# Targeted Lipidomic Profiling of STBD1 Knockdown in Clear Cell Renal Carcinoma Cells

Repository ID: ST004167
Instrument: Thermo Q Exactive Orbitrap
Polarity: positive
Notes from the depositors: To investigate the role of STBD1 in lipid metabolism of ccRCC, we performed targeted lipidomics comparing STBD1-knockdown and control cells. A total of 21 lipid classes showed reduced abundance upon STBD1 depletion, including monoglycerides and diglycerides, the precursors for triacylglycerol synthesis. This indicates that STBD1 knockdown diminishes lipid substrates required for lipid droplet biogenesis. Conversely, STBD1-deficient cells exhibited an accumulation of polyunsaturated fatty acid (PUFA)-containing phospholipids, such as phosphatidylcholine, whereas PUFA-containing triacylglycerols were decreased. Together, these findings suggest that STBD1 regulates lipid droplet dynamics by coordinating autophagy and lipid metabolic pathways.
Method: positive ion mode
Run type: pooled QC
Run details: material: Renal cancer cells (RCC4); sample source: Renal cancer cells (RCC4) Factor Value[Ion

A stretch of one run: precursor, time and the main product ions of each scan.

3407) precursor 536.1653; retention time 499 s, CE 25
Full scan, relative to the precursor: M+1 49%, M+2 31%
M/Z: 299.062 415.037 167.056 149.045 344.976 281.051 359.028 239.095 503.107 223.064 221.084 91.058 225.042 326.967 341.018 297.082
RA: 1000 229 212 184 130 129 120 92 62 54 38 36 18 14 13 12

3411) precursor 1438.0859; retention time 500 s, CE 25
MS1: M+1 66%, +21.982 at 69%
M/Z: 184.073 706.540 732.555 86.097 1438.081 104.107 198.090 146.982 125.000
RA: 1000 92 62 60 35 18 15 13 12

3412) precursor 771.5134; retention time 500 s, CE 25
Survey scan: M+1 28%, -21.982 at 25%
M/Z: 184.073 162.956 712.440 86.097 185.077 771.503 125.000 550.495 87.100 163.959 146.982 711.431
RA: 1000 281 162 148 120 89 22 16 15 14 13 11

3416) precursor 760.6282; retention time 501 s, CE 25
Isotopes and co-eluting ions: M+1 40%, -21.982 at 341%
M/Z: 577.563 701.556 760.630 184.073 86.096 146.982 185.077 77.950 537.571 186.078 555.583 355.070 223.062
RA: 1000 754 288 259 229 160 59 55 27 18 13 12 12

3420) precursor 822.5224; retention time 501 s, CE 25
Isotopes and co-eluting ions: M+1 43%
M/Z: 754.536 146.982 571.470 695.462 86.097 549.488 184.073 439.223 185.077 695.337 470.980 549.573 97.102
RA: 1000 743 586 518 269 202 92 19 15 15 15 11 10

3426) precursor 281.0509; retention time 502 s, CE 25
M/Z: 281.052 265.019 130.890 133.101 109.102
RA: 1000 140 123 115 106

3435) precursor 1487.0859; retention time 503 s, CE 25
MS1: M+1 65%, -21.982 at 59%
M/Z: 146.982 755.539 754.535 86.097 571.470 572.474 695.463 696.466 549.488 550.495 198.090 1487.083 184.074 83.949 728.517 147.985 87.100 747.565 729.523 746.561 754.677 623.510 109.102 439.224 123.117 580.516 756.550 964.265 192.908 437.909 250.108 113.900 132.044 754.648
RA: 1000 852 822 518 423 408 401 341 137 112 92 78 65 54 32 28 27 25 24 23 21 19 19 19 19 18 18 16 16 15 15 14 14 10

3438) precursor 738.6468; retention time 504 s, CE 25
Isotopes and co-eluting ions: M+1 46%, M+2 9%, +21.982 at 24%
M/Z: 184.074 185.077 86.097 125.000
RA: 1000 117 40 18

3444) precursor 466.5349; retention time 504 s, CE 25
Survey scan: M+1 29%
M/Z: 466.535 97.484 302.786 358.026
RA: 1000 18 5 5

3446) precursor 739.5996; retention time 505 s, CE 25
M/Z: 184.073 185.077 86.097 125.000
RA: 1000 116 38 19

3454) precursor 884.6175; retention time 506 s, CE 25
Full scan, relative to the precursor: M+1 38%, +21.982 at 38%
M/Z: 184.073 86.097 884.617 125.000
RA: 1000 44 36 19

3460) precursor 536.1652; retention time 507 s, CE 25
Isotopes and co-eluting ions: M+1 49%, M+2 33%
M/Z: 299.062 415.036 167.056 149.045 344.976 281.051 359.029 239.095 503.109 223.064 91.058 221.084 225.043 519.137
RA: 1000 235 216 169 125 124 122 88 60 54 35 28 17 13
